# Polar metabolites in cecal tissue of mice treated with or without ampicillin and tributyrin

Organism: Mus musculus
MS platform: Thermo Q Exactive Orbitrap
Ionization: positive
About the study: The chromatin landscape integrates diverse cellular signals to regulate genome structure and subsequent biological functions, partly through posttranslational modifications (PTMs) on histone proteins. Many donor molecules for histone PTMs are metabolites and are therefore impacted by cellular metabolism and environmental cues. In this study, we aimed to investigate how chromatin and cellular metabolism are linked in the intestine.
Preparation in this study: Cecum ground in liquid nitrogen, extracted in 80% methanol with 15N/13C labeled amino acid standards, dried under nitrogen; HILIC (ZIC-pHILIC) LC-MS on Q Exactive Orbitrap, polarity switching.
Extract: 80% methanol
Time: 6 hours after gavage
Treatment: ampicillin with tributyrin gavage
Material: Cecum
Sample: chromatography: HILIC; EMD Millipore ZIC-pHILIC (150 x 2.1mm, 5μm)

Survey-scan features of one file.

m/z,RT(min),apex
713.608,3.19,1.3e5
634.452,3.19,6.9e4
662.571,3.19,6.2e4
686.573,3.22,4.4e5
685.577,3.22,9.8e4
797.527,3.22,6.8e4
714.604,3.25,4.9e5
844.677,3.25,1.0e5
546.400,3.25,8.4e4
99.055,3.28,1.4e5
730.571,3.28,1.5e5
638.336,3.28,7.0e4
61.040,3.31,3.2e5
338.341,3.31,2.6e5
102.128,3.31,1.9e5
124.052,3.31,1.5e5
129.138,3.31,5.8e4
772.528,3.34,8.0e4
824.553,3.37,7.0e4
674.511,3.37,6.1e4
102.055,3.40,1.1e5
717.525,3.40,1.5e5
441.202,3.43,8.6e4
100.076,3.46,3.8e5
79.021,3.46,1.5e5
738.506,3.47,1.1e5
539.276,3.50,5.8e4
746.511,3.50,5.7e4
727.545,3.53,1.8e5
258.116,3.55,9.5e4
790.535,3.56,1.6e5
351.017,3.61,9.7e4
651.442,3.62,6.2e4
509.287,3.65,6.0e4
739.510,3.65,5.7e4
119.089,3.71,1.1e5
100.076,3.74,5.0e5
785.650,3.74,6.6e4
168.096,3.77,1.5e5
161.092,3.80,8.6e4
